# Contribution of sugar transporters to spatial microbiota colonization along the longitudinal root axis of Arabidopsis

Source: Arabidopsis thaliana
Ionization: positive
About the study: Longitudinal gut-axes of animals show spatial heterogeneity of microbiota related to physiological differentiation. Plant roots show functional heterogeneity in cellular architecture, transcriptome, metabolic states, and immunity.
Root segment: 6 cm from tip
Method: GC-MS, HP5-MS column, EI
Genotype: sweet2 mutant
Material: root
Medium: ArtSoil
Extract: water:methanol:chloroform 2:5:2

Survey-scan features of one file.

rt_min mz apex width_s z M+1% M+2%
19.96 191.1 7.0e4 2 1 19 13
19.96 204.1 4.1e4 2 - - -
19.96 205.1 4.0e4 2 - - -
19.96 331.1 3.5e4 2 1 36 28
19.96 230.1 3.2e4 2 - - -
19.96 133.0 3.2e4 2 1 15 -
19.96 189.1 3.1e4 2 - - -
19.96 117.0 2.6e4 2 1 13 -
19.96 257.1 2.5e4 2 1 22 -
19.96 157.0 2.4e4 2 1 17 18
19.96 229.1 2.3e4 2 - - -
19.96 231.1 2.3e4 2 - - -
19.96 155.0 1.6e4 2 - - -
19.96 259.1 1.6e4 2 1 25 12
19.96 305.1 1.5e4 2 - - -
19.96 203.1 1.4e4 2 - - -
19.96 321.1 1.3e4 2 1 28 14
19.96 215.1 1.3e4 2 - - -
19.96 291.1 1.2e4 2 - - -
19.96 345.1 1.1e4 2 - - -
19.96 206.1 1.1e4 2 - - -
19.96 355.1 1.1e5 2 1 36 23
19.96 221.1 1.0e5 2 1 24 12
19.96 429.1 7.6e4 2 1 44 29
19.96 281.0 7.6e4 2 1 28 18
19.96 295.1 3.1e4 2 1 29 18
19.96 320.2 2.7e4 2 - - -
19.96 341.0 2.2e4 2 1 36 27
19.96 267.0 1.3e4 2 1 27 26
19.96 503.2 1.6e4 2 - - -
19.96 369.1 1.3e4 2 1 38 28
20.01 239.2 1.3e4 2 1 19 -
20.10 239.2 1.8e4 2 1 20 5
20.11 204.1 1.6e4 2 1 24 -
20.57 70.1 1.2e4 2 - - -
20.57 185.1 4.1e4 1 1 11 -
20.57 112.1 1.1e4 2 - - -
20.66 204.1 1.6e4 2 1 25 11
20.66 361.2 1.1e4 2 1 29 16
20.73 73.1 8.3e4 2 1 10 -
20.74 221.1 9.9e4 2 1 23 13
20.74 355.1 9.4e4 2 1 36 23
20.74 281.0 8.6e4 2 1 28 18
20.74 429.1 7.3e4 2 1 42 29
20.74 295.1 3.0e4 2 1 30 20
20.74 503.2 2.6e4 2 1 48 -
20.74 341.0 2.4e4 2 1 35 24
20.74 267.0 1.5e4 2 1 28 25
20.74 369.1 1.4e4 2 1 38 24
21.12 267.2 2.0e4 2 1 21 -
21.12 201.1 1.1e4 2 1 17 -
21.19 267.2 2.4e4 3 1 23 -
21.19 201.1 1.3e4 3 1 19 10
21.19 341.2 1.1e4 3 1 30 -
21.40 204.1 1.9e4 2 - - -
21.46 73.1 8.6e4 2 1 10 -
21.46 355.1 1.1e5 2 1 35 23
21.46 221.1 1.1e5 2 1 24 14
21.46 281.0 9.3e4 2 1 27 19
21.46 429.1 6.7e4 2 1 44 -
21.46 295.1 3.6e4 2 1 30 21
21.46 503.2 2.8e4 2 1 51 -
21.46 431.1 2.0e4 2 1 30 15
21.46 369.1 1.6e4 2 - - -
21.46 267.0 1.6e4 2 - - -
21.46 327.0 1.2e4 2 1 31 -
21.47 341.0 2.5e4 2 1 36 27
21.61 204.1 3.6e4 2 1 22 14
21.62 217.1 1.6e4 3 - - -
21.94 73.1 8.2e4 2 - - -
21.94 324.1 5.1e4 2 1 31 12
21.94 217.1 4.7e4 2 1 24 14
21.94 361.2 4.4e4 2 1 32 16
21.94 129.0 1.8e4 2 - - -
21.94 169.0 1.7e4 2 1 17 12
21.94 103.0 1.7e4 2 1 14 -
21.94 243.1 1.5e4 2 1 25 28
21.94 271.1 1.5e4 2 1 27 13
21.99 204.1 8.2e4 2 1 21 11
22.15 73.0 8.8e4 2 1 11 -
22.15 267.0 1.6e4 2 1 28 -
22.15 327.0 1.2e4 3 1 34 -
22.15 415.1 1.1e4 2 1 41 -
22.15 221.1 1.0e5 2 1 23 14
22.15 355.1 1.0e5 2 1 36 24
22.15 281.0 9.0e4 2 1 30 18
22.15 429.1 6.7e4 2 1 42 30
22.15 295.1 3.5e4 2 1 30 20
22.15 341.0 2.5e4 2 1 33 25
22.15 503.2 2.2e4 2 1 53 -
22.15 369.1 1.7e4 2 1 36 27
22.75 217.1 1.9e4 3 1 26 14
22.87 221.1 7.1e4 2 1 23 15
22.87 73.1 6.0e4 3 - - -
22.87 356.1 2.5e4 2 - - -
22.87 267.0 1.3e4 3 - - -
22.87 281.0 6.6e4 3 1 29 18
22.87 355.1 6.0e4 2 - - -
22.87 429.1 4.3e4 2 1 42 -
22.87 295.1 2.5e4 2 1 28 22
22.87 341.0 1.8e4 3 1 37 -
22.87 503.2 1.5e4 2 1 48 -
22.87 357.1 1.5e4 2 1 29 10
22.87 431.1 1.3e4 2 1 32 12
22.87 369.1 1.1e4 2 1 39 26
23.05 297.1 1.0e4 2 1 27 16
23.32 129.0 1.0e4 3 - - -
23.51 83.1 1.4e4 2 - - -
23.67 217.1 1.3e4 3 - - -
23.69 73.1 4.8e4 4 - - -
23.69 221.1 5.1e4 2 1 23 16
23.70 355.1 4.3e4 3 1 37 25
23.70 295.1 1.6e4 2 1 33 20
23.70 282.0 1.6e4 3 - - -
23.70 503.2 1.0e4 3 - - -
23.70 429.1 3.1e4 2 1 40 28
23.70 341.0 1.5e4 3 1 33 -
23.91 85.1 1.3e4 2 1 12 -
23.91 91.0 1.2e4 2 - - -
23.92 129.1 6.9e4 2 1 18 27
23.92 95.1 2.5e4 2 - - -
23.92 119.1 2.3e4 2 - - -
23.92 255.2 2.1e4 2 1 21 11
23.92 107.1 2.1e4 2 - - -
23.92 81.1 2.0e4 2 1 14 -
23.92 105.1 1.8e4 2 - - -
23.92 159.1 1.8e4 2 - - -
23.92 135.1 1.8e4 3 - - -
23.92 69.0 1.6e4 3 - - -
23.92 109.1 1.6e4 2 - - -
23.92 163.1 1.6e4 2 1 16 -
23.92 160.1 1.4e4 2 - - -
23.92 71.1 1.4e4 2 - - -
23.92 143.1 1.3e4 2 - - -
23.92 93.1 1.3e4 2 - - -
23.92 217.1 1.3e4 3 1 21 21
23.92 120.1 1.2e4 2 - - -
23.92 213.1 1.1e4 2 - - -
23.92 97.1 1.1e4 3 1 15 -
23.92 177.1 1.1e4 3 1 22 -
23.92 396.4 6.3e4 2 1 33 7
23.92 357.4 6.1e4 2 1 27 4
23.92 381.4 2.6e4 2 1 28 8
23.92 486.5 2.5e4 2 1 42 11
23.92 133.0 2.4e4 3 - - -
23.92 145.1 2.4e4 2 - - -
23.92 121.1 2.4e4 2 - - -
23.92 161.1 1.7e4 2 - - -
23.92 356.3 1.7e4 2 - - -
23.92 275.3 1.3e4 2 1 27 5
24.66 221.1 3.6e4 3 1 24 15
24.66 295.1 1.2e4 3 1 31 19
24.67 355.1 3.0e4 3 1 38 22
24.67 429.1 1.9e4 3 1 42 28
24.67 341.0 1.1e4 4 1 38 -
24.67 361.2 1.5e4 3 1 37 22
24.67 217.1 1.1e4 4 - - -
25.83 221.1 2.6e4 4 1 24 17
25.83 355.1 1.9e4 4 1 39 -
25.83 429.1 1.3e4 4 1 43 -
